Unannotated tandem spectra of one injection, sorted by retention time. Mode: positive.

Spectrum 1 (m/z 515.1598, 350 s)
197.974 (606), 263.234 (530), 282.175 (606), 292.923 (757), 351.021 (621), 353.195 (999), 376.916 (803), 389.045 (682), 390.927 (651), 453.833 (530), 459.204 (621), 480.244 (606), 485.777 (803), 513.188 (621), 513.294 (863)

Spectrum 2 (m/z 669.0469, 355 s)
335.232 (266), 342.052 (223), 371.154 (296), 379.079 (214), 477.228 (227), 521.185 (279), 523.196 (343), 524.201 (270), 534.231 (300), 539.231 (467), 550.243 (262), 551.228 (352), 552.235 (232), 553.214 (433), 553.289 (262), 556.370 (236), 568.231 (999), 569.227 (875)

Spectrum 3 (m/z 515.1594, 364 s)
206.059 (526), 235.096 (526), 253.075 (631), 277.792 (513), 287.965 (644), 297.238 (500), 309.166 (670), 330.273 (788), 391.037 (605), 416.237 (513), 425.891 (605), 434.710 (670), 470.269 (710), 485.326 (618), 512.807 (500), 513.224 (999), 513.315 (618), 513.368 (552)

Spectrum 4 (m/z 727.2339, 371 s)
135.120 (796), 315.175 (813), 322.107 (745), 329.250 (863), 335.132 (999), 373.155 (762), 456.853 (880), 563.702 (915), 589.851 (762), 594.869 (694), 612.369 (728), 615.747 (762), 632.398 (762), 658.421 (813), 708.428 (863), 721.942 (830), 724.492 (932), 725.511 (813)

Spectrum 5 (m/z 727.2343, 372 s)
165.087 (408), 175.005 (427), 190.082 (456), 215.092 (902), 226.955 (854), 302.885 (427), 341.209 (446), 415.150 (485), 546.814 (408), 550.838 (466), 589.846 (436), 592.827 (456), 634.356 (436), 669.956 (417), 723.512 (999), 724.509 (534), 725.417 (417), 725.505 (475)

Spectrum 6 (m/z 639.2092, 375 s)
154.060 (709), 199.095 (693), 209.121 (661), 227.130 (774), 241.122 (774), 268.902 (661), 271.157 (999), 278.888 (854), 301.135 (661), 376.198 (741), 408.180 (822), 482.161 (725), 501.894 (693), 519.111 (741), 528.920 (709), 553.277 (806), 622.810 (709), 637.247 (870)

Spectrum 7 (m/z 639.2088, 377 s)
135.000 (716), 215.086 (716), 247.114 (955), 294.927 (776), 303.135 (626), 319.220 (626), 341.033 (880), 365.129 (641), 369.879 (701), 512.219 (984), 553.298 (999), 561.300 (835), 564.861 (716), 567.335 (686), 601.231 (865), 628.944 (716), 635.496 (776), 636.474 (656)

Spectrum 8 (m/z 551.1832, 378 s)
156.079 (452), 185.080 (581), 199.096 (304), 214.121 (250), 271.084 (999), 281.924 (284), 284.138 (385), 303.135 (304), 368.880 (304), 414.420 (297), 453.181 (277), 454.224 (263), 456.266 (250), 465.241 (480), 477.201 (277), 491.572 (257), 505.073 (398), 541.402 (311)

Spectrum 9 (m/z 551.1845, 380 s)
111.042 (312), 127.037 (400), 155.067 (352), 157.083 (328), 186.082 (320), 188.069 (352), 215.092 (344), 230.118 (424), 285.088 (344), 333.024 (495), 337.913 (328), 397.455 (352), 418.840 (328), 425.218 (368), 426.208 (392), 465.244 (999), 471.092 (320), 525.254 (535)

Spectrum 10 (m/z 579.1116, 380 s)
91.878 (46), 132.034 (48), 158.965 (47), 226.957 (42), 301.142 (999), 302.144 (386), 302.210 (42), 303.142 (125), 303.190 (58), 325.944 (47), 365.113 (52), 379.339 (46), 392.878 (44), 495.228 (47), 499.908 (44), 511.350 (47), 513.062 (44), 560.352 (51)

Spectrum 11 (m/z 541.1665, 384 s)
200.827 (655), 259.082 (655), 270.978 (770), 285.068 (852), 293.057 (671), 313.264 (655), 337.156 (983), 390.436 (966), 405.936 (671), 420.390 (983), 456.143 (704), 498.982 (868), 519.483 (688), 520.064 (999), 529.363 (704), 538.858 (753), 539.266 (933), 539.327 (737)

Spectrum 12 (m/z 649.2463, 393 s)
197.966 (423), 226.950 (999), 250.161 (705), 284.882 (482), 332.947 (435), 345.232 (470), 376.248 (470), 379.207 (411), 382.216 (529), 460.275 (517), 513.972 (423), 540.776 (423), 616.374 (458), 626.694 (552), 645.583 (470), 647.511 (435)

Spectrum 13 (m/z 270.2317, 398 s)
111.118 (773), 117.920 (905), 152.121 (961), 159.960 (773), 160.131 (792), 169.049 (792), 208.957 (773), 210.106 (999), 222.015 (829), 225.221 (811), 235.209 (867), 248.113 (886), 251.100 (867), 251.939 (716)

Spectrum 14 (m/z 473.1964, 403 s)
133.028 (518), 147.083 (398), 163.145 (416), 215.125 (361), 245.072 (462), 263.150 (407), 289.690 (416), 290.914 (453), 335.226 (361), 366.873 (462), 393.016 (361), 403.186 (462), 434.715 (370), 436.160 (426), 441.024 (518), 470.279 (435), 471.257 (601), 473.195 (999)

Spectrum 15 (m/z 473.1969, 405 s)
98.987 (476), 155.094 (609), 165.087 (409), 219.015 (361), 222.146 (352), 242.115 (409), 271.227 (419), 371.223 (999), 391.179 (504), 394.121 (342), 404.854 (409), 405.972 (419), 407.822 (409), 425.333 (495), 429.283 (361), 435.117 (380), 449.043 (400), 469.286 (419)

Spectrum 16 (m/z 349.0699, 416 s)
156.983 (296), 239.089 (296), 268.922 (500), 309.205 (999), 310.201 (288), 347.254 (423)

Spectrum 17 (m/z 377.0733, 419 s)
144.004 (67), 174.140 (85), 182.055 (71), 195.126 (76), 199.130 (74), 199.166 (90), 222.077 (73), 252.999 (71), 294.937 (71), 297.111 (70), 299.169 (88), 309.205 (999), 310.209 (231), 311.213 (82), 321.132 (62), 342.180 (65), 356.272 (70), 375.248 (99)

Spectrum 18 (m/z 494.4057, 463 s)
129.997 (261), 158.998 (329), 168.147 (310), 178.097 (341), 213.086 (254), 220.932 (286), 223.965 (317), 260.105 (267), 356.912 (273), 413.262 (298), 413.458 (348), 442.958 (317), 455.800 (304), 463.283 (286), 464.295 (323), 485.270 (267), 492.269 (583), 492.304 (999)

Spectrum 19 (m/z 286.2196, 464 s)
176.153 (432), 182.101 (339), 216.927 (313), 223.109 (466), 248.089 (313), 261.101 (313), 265.033 (389), 268.300 (999), 284.294 (398), 284.331 (203)

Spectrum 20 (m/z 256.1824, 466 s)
97.069 (877), 175.012 (856), 177.111 (815), 178.917 (836), 195.913 (917), 207.178 (774), 208.938 (999), 214.892 (856), 237.220 (937), 239.146 (836), 240.274 (713)

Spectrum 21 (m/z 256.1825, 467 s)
136.953 (526), 139.118 (539), 141.961 (579), 151.096 (473), 154.132 (487), 180.181 (644), 189.091 (697), 197.909 (618), 201.192 (750), 213.922 (999), 214.921 (565), 238.255 (565), 254.154 (473), 254.177 (618)

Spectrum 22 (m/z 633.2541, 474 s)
129.993 (206), 158.963 (259), 159.973 (250), 162.084 (211), 202.986 (191), 226.949 (999), 288.929 (181), 307.221 (206), 322.115 (245), 335.256 (220), 354.151 (220), 362.928 (274), 426.880 (255), 516.781 (186), 543.773 (186), 562.769 (186), 569.313 (259), 612.510 (186)

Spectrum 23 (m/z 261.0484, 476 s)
134.978 (433), 159.020 (518), 162.969 (361), 177.992 (421), 180.946 (626), 192.941 (638), 198.999 (518), 208.140 (843), 218.904 (494), 218.934 (421), 236.996 (506), 237.021 (421), 259.076 (530), 259.115 (999), 259.160 (638), 259.283 (855)

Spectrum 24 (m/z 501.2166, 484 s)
159.114 (466), 173.085 (391), 174.002 (291), 226.951 (999), 243.130 (325), 288.913 (366), 313.276 (325), 336.004 (466), 360.211 (341), 395.710 (300), 425.172 (350), 437.231 (333), 480.243 (408), 495.258 (391), 496.813 (441)

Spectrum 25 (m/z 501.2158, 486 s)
141.128 (292), 167.043 (335), 226.951 (999), 237.052 (452), 294.934 (379), 303.983 (284), 369.881 (263), 437.223 (277), 443.789 (255), 457.269 (277), 498.317 (314), 499.198 (270), 499.321 (299), 501.221 (255)

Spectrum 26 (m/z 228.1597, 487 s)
100.888 (359), 100.933 (504), 114.957 (349), 128.947 (650), 129.955 (465), 145.932 (776), 145.954 (339), 158.971 (999), 162.006 (339), 177.918 (388), 184.165 (407), 185.128 (534), 186.960 (970), 187.126 (602), 210.221 (621), 214.041 (446)

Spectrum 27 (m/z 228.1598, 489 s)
90.979 (523), 100.934 (346), 102.970 (364), 111.127 (476), 141.959 (458), 145.952 (439), 146.932 (476), 165.165 (364), 165.946 (458), 170.087 (485), 185.941 (420), 186.958 (999), 193.920 (364), 197.120 (467), 208.947 (373), 209.944 (541), 226.128 (541), 226.188 (513)

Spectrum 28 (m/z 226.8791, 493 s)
83.034 (372), 106.952 (483), 111.114 (364), 117.938 (322), 135.119 (364), 137.963 (372), 143.963 (347), 145.927 (999), 146.934 (356), 151.155 (390), 158.951 (364), 161.971 (305), 179.173 (322), 186.955 (500), 198.105 (322), 210.219 (965), 224.968 (508), 225.046 (432)

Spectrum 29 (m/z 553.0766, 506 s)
135.119 (333), 147.077 (357), 158.961 (333), 251.197 (317), 259.892 (333), 265.995 (317), 288.924 (373), 296.332 (341), 417.765 (484), 419.174 (317), 454.033 (317), 454.873 (389), 495.755 (381), 496.513 (333), 519.810 (555), 539.417 (333), 550.439 (373), 551.351 (999)

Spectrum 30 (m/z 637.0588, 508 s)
158.964 (388), 220.937 (413), 226.949 (456), 245.090 (413), 265.969 (422), 285.925 (413), 362.925 (465), 474.245 (431), 477.230 (681), 490.096 (396), 491.202 (999), 505.204 (422), 521.271 (439), 536.246 (792), 537.244 (801), 546.230 (413), 593.289 (500), 594.298 (388)

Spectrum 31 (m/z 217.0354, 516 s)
81.881 (402), 215.089 (425), 215.125 (999)

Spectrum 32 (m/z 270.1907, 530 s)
159.072 (758), 179.014 (913), 203.152 (999), 226.219 (672), 268.282 (844)

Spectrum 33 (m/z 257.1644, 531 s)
101.060 (806), 115.073 (999), 131.107 (556), 137.072 (590), 137.142 (738), 149.132 (965), 167.100 (613), 177.112 (568), 177.153 (693), 185.169 (636), 187.172 (613), 189.090 (602), 198.145 (976), 205.182 (602), 207.155 (681), 209.193 (579), 214.010 (670), 219.053 (693)

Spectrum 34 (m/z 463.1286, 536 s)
200.074 (682), 242.279 (616), 274.235 (583), 306.241 (999), 327.931 (616), 349.138 (733), 349.964 (699), 393.182 (599), 393.210 (766), 410.138 (999), 418.141 (599), 426.168 (633), 443.800 (649), 460.789 (682), 461.283 (533)

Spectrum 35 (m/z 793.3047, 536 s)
158.966 (487), 252.980 (587), 267.963 (574), 269.957 (537), 296.902 (549), 313.147 (574), 351.944 (474), 400.955 (524), 415.289 (687), 521.887 (537), 533.256 (487), 591.357 (999), 624.373 (549), 659.389 (562), 723.454 (449), 727.657 (449), 733.737 (474), 791.519 (562)

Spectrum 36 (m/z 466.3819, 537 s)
153.053 (340), 211.233 (398), 214.246 (398), 243.283 (388), 263.919 (369), 309.051 (340), 332.956 (349), 351.843 (436), 399.213 (407), 400.214 (427), 408.012 (388), 421.840 (456), 461.653 (359), 463.224 (378), 463.277 (999), 463.763 (893), 464.261 (398), 464.305 (340)

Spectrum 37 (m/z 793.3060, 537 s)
178.107 (713), 181.057 (999), 197.135 (767), 226.949 (767), 252.879 (945), 270.979 (695), 297.132 (945), 320.865 (767), 324.132 (767), 325.958 (785), 362.931 (749), 367.228 (731), 449.905 (713), 522.829 (785), 551.719 (695), 610.757 (695), 750.054 (713), 751.177 (821)

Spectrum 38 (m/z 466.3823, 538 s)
137.056 (442), 192.993 (415), 226.950 (451), 240.880 (389), 242.281 (504), 253.218 (371), 255.907 (362), 263.137 (336), 326.901 (521), 343.165 (442), 393.278 (362), 397.294 (433), 421.322 (513), 434.795 (451), 463.289 (468), 463.772 (999), 464.193 (336), 464.261 (424)

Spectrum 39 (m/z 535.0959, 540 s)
225.104 (142), 420.222 (168), 433.202 (287), 434.248 (140), 435.257 (699), 436.255 (220), 447.218 (999), 448.213 (347), 461.234 (236), 463.289 (233), 506.229 (251), 507.228 (155), 507.273 (673), 508.276 (298), 509.285 (161), 517.254 (163), 521.239 (148), 532.358 (148)

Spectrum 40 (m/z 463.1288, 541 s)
136.959 (624), 242.282 (695), 265.953 (820), 353.196 (892), 354.982 (642), 393.203 (785), 395.222 (642), 396.220 (678), 401.861 (785), 404.751 (678), 411.691 (714), 431.303 (695), 448.218 (856), 461.316 (999)

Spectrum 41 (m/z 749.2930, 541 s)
158.959 (393), 226.956 (589), 241.075 (377), 247.202 (352), 298.929 (352), 310.849 (450), 327.934 (458), 411.195 (491), 469.285 (434), 568.507 (377), 587.338 (401), 589.485 (418), 590.483 (508), 685.869 (368), 707.665 (401), 709.373 (999), 711.381 (426), 746.494 (385)

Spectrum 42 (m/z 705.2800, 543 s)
145.054 (453), 158.960 (453), 162.050 (406), 226.953 (987), 289.118 (593), 311.270 (546), 347.218 (430), 430.910 (999), 498.908 (488), 634.816 (500), 654.513 (441), 658.486 (453), 664.182 (441), 668.909 (488), 684.529 (395), 701.569 (662), 703.516 (488), 703.567 (418)

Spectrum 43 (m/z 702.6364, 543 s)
158.967 (383), 173.081 (416), 226.952 (999), 326.840 (391), 362.924 (416), 376.883 (383), 430.920 (541), 456.936 (483), 496.857 (375), 498.833 (458), 554.856 (433), 637.275 (383), 638.437 (408), 698.893 (366), 699.340 (375), 699.405 (524), 699.508 (358), 700.562 (899)

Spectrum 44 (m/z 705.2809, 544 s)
158.961 (887), 165.125 (527), 175.954 (505), 262.927 (539), 274.984 (539), 321.119 (561), 358.305 (561), 362.926 (830), 369.203 (494), 414.969 (471), 429.103 (494), 430.913 (999), 432.921 (483), 499.905 (583), 566.879 (539), 576.187 (561), 701.384 (583), 703.543 (898)

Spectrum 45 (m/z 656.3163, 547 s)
226.953 (405), 252.879 (349), 259.078 (434), 261.178 (405), 278.872 (349), 336.926 (358), 382.821 (339), 385.177 (443), 392.201 (349), 394.862 (349), 456.842 (368), 459.748 (452), 463.181 (368), 548.037 (368), 620.748 (500), 639.499 (923), 653.377 (999), 656.317 (462)

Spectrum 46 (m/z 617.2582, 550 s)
139.961 (999), 188.040 (937), 190.920 (937), 203.166 (978), 207.137 (854), 217.102 (916), 218.921 (812), 226.953 (791), 322.869 (770), 326.153 (833), 365.122 (750), 373.186 (874), 447.237 (854), 449.145 (999), 528.208 (916), 549.366 (958), 571.543 (854), 578.980 (770)

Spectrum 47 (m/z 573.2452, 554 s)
177.107 (258), 189.964 (302), 230.043 (873), 288.914 (295), 324.953 (258), 327.938 (264), 403.187 (258), 447.182 (251), 449.070 (295), 484.342 (320), 524.330 (999), 525.339 (603), 526.335 (251), 526.367 (264), 571.307 (402), 571.348 (264), 571.491 (345), 573.250 (327)

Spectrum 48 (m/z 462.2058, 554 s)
109.108 (274), 136.158 (311), 140.064 (247), 168.067 (999), 191.024 (215), 202.087 (242), 202.197 (188), 213.054 (274), 221.138 (242), 222.912 (242), 242.284 (210), 271.155 (220), 277.289 (193), 295.187 (204), 329.248 (199), 385.243 (263), 393.205 (414), 444.339 (236)

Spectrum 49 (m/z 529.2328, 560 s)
145.040 (532), 188.101 (521), 195.098 (521), 226.951 (489), 234.030 (467), 306.893 (467), 331.672 (478), 348.128 (554), 348.202 (587), 357.153 (456), 425.302 (521), 446.379 (554), 450.463 (619), 459.365 (489), 466.009 (467), 498.909 (456), 526.295 (945), 527.295 (999)

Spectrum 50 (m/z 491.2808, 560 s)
186.013 (699), 226.947 (819), 243.287 (699), 267.273 (719), 270.318 (819), 288.924 (999), 365.157 (799), 366.813 (879), 413.171 (839), 422.872 (839), 457.247 (999), 489.313 (799), 491.287 (839)

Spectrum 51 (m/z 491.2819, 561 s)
163.147 (707), 171.138 (661), 203.141 (692), 270.311 (707), 284.961 (830), 288.925 (692), 356.924 (722), 363.102 (999), 414.268 (722), 433.456 (815), 438.117 (692), 450.176 (646), 460.270 (784), 463.366 (861), 473.432 (738), 488.331 (646), 488.381 (615), 489.339 (630)

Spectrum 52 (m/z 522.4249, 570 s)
184.102 (571), 199.167 (461), 223.085 (538), 252.880 (439), 298.359 (472), 320.161 (461), 322.234 (450), 355.257 (538), 388.843 (417), 408.770 (505), 408.810 (450), 416.196 (461), 429.290 (461), 437.315 (494), 473.355 (483), 490.041 (417), 503.316 (439), 520.582 (999)

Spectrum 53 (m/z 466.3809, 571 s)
195.207 (398), 209.969 (389), 226.956 (416), 241.212 (469), 247.087 (460), 279.129 (451), 280.264 (433), 295.198 (389), 332.827 (416), 367.359 (486), 377.363 (398), 423.835 (398), 431.313 (486), 433.439 (628), 444.763 (407), 463.285 (601), 463.780 (999), 464.310 (592)

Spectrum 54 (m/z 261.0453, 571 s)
180.956 (561), 217.960 (616), 219.989 (561), 229.181 (616), 259.077 (561), 259.115 (999)

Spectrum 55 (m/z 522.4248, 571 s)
154.980 (468), 270.323 (614), 288.916 (448), 327.215 (479), 349.277 (406), 388.886 (583), 456.270 (520), 473.364 (385), 478.975 (364), 490.328 (510), 492.295 (573), 508.433 (458), 511.093 (458), 514.952 (448), 519.356 (406), 520.291 (416), 520.322 (396), 520.573 (999)

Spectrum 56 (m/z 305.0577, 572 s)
177.071 (558), 219.125 (418), 231.089 (488), 266.178 (627), 301.810 (581), 303.099 (999), 303.130 (453), 303.198 (488)

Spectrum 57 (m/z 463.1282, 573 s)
91.054 (466), 124.120 (759), 138.053 (999), 157.091 (679), 166.053 (639), 167.060 (519), 172.062 (466), 232.128 (573), 242.289 (666), 261.056 (506), 320.924 (599), 405.201 (666), 413.908 (493), 429.450 (599), 430.937 (639), 443.328 (653), 461.238 (453)

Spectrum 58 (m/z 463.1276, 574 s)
125.133 (627), 127.144 (602), 137.141 (627), 161.092 (653), 166.045 (487), 196.103 (525), 214.253 (691), 242.283 (999), 277.293 (640), 347.119 (602), 393.199 (832), 403.132 (500), 403.404 (538), 429.289 (538), 461.116 (512), 461.164 (563), 461.364 (538), 461.488 (730)

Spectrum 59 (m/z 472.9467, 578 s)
116.054 (80), 168.064 (40), 172.114 (278), 173.123 (39), 204.092 (55), 208.069 (45), 210.078 (53), 258.100 (47), 265.159 (41), 268.020 (45), 284.014 (48), 286.036 (122), 395.040 (40), 395.167 (84), 441.285 (50), 471.104 (999), 471.292 (41), 471.339 (58)

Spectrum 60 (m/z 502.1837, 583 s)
158.967 (927), 169.023 (836), 185.888 (799), 232.978 (763), 233.193 (836), 242.928 (999), 288.919 (781), 302.360 (726), 388.851 (781), 430.918 (745), 434.377 (818), 436.807 (763), 458.946 (836), 484.453 (945), 496.330 (726), 499.273 (999), 499.408 (836), 500.342 (781)

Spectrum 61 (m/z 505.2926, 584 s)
172.877 (494), 184.894 (506), 200.949 (494), 229.061 (567), 253.155 (506), 265.977 (543), 271.153 (494), 430.917 (530), 437.373 (765), 439.152 (999), 447.892 (530), 459.221 (555), 462.880 (654), 486.339 (555), 499.365 (543), 502.487 (518), 503.273 (876), 503.402 (654)

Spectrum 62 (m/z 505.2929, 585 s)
95.084 (796), 184.888 (666), 243.120 (608), 284.331 (579), 292.197 (666), 317.900 (839), 320.867 (608), 321.862 (680), 343.230 (637), 384.816 (579), 388.852 (999), 412.918 (593), 440.158 (984), 448.490 (767), 465.770 (608), 469.260 (724), 479.250 (622), 502.844 (637)

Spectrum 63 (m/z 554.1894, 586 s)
254.147 (168), 303.930 (137), 347.212 (140), 358.272 (152), 358.773 (161), 380.280 (133), 417.235 (161), 447.836 (146), 481.256 (146), 520.313 (158), 520.372 (140), 529.011 (174), 542.875 (140), 543.872 (183), 551.354 (999), 551.823 (146), 551.881 (149), 552.355 (500)

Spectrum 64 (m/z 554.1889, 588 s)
216.974 (227), 227.086 (201), 248.164 (263), 265.961 (201), 268.970 (201), 380.284 (201), 402.297 (241), 416.861 (214), 417.743 (210), 419.747 (201), 489.437 (223), 520.985 (210), 544.392 (232), 550.622 (294), 551.350 (999), 551.885 (388), 552.351 (531), 552.628 (214)

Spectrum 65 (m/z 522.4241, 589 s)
68.012 (500), 142.938 (470), 144.081 (460), 214.964 (411), 239.044 (411), 284.300 (539), 285.143 (450), 341.336 (392), 361.947 (441), 435.257 (500), 453.883 (490), 476.061 (460), 480.300 (529), 488.333 (460), 504.302 (431), 519.805 (421), 519.836 (529), 520.589 (999)

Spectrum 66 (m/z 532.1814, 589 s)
166.127 (620), 177.113 (517), 200.960 (517), 221.148 (574), 226.954 (551), 254.147 (505), 385.307 (689), 395.215 (632), 467.902 (700), 470.372 (505), 471.793 (586), 498.901 (517), 521.360 (999), 521.867 (597), 529.311 (781), 529.866 (620), 530.325 (505), 530.367 (827)

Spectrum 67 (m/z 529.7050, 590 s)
158.962 (248), 169.199 (267), 199.097 (267), 210.110 (255), 216.924 (242), 226.958 (299), 232.131 (337), 276.157 (267), 306.155 (261), 325.076 (248), 334.896 (401), 363.169 (305), 404.160 (293), 421.225 (255), 465.301 (274), 509.524 (255), 521.865 (318), 527.392 (999)

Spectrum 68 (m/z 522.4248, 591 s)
221.139 (659), 226.950 (452), 233.188 (490), 250.887 (631), 255.902 (556), 305.118 (480), 307.682 (443), 330.883 (509), 351.699 (443), 388.855 (829), 409.165 (575), 424.167 (537), 454.855 (462), 489.816 (452), 518.769 (584), 519.324 (471), 520.328 (999), 520.590 (923)

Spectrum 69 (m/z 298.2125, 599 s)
55.019 (636), 118.957 (506), 122.092 (506), 184.891 (999), 231.083 (467), 239.241 (467), 241.169 (532), 242.246 (467), 251.006 (766), 254.242 (545), 283.049 (467), 283.168 (454), 296.153 (610)

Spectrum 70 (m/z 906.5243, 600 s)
226.954 (999), 227.952 (154), 294.947 (305), 385.221 (167), 430.917 (200), 440.165 (141), 498.900 (160), 566.895 (252), 634.877 (242), 639.052 (160), 702.873 (170), 706.851 (147), 770.851 (242), 835.782 (134), 856.904 (144), 903.560 (321), 904.562 (350), 904.683 (174)

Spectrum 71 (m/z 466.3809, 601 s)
135.000 (319), 158.975 (277), 188.107 (305), 214.250 (319), 226.956 (604), 242.280 (291), 265.962 (597), 267.147 (298), 283.274 (291), 383.165 (298), 389.915 (277), 429.436 (597), 447.451 (277), 450.485 (277), 463.278 (569), 463.312 (694), 463.778 (999), 464.306 (506)

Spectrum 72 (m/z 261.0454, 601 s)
162.969 (672), 206.972 (999), 219.154 (903), 244.167 (999), 258.106 (884), 259.077 (806), 259.143 (884)

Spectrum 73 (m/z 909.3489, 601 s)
90.978 (196), 158.970 (275), 161.137 (289), 184.886 (191), 226.953 (999), 265.964 (205), 335.256 (224), 362.926 (537), 430.919 (233), 496.237 (233), 496.765 (210), 498.901 (700), 634.891 (224), 770.866 (350), 770.962 (205), 810.822 (205), 823.469 (229), 845.767 (219)

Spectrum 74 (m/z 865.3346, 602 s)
158.961 (404), 226.955 (999), 258.167 (480), 289.139 (432), 362.970 (413), 413.269 (490), 430.921 (461), 484.199 (548), 507.218 (432), 577.355 (461), 709.320 (423), 728.450 (442), 753.047 (538), 861.553 (432), 861.668 (567), 862.674 (528), 863.501 (471), 863.809 (548)

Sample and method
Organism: Cyanobacteria
Instrument: maXis
Preparation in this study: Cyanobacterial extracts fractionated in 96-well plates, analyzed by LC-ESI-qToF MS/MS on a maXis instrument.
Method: LC-ESI-qToF MS/MS, maXis
Project: Cyanobacteria
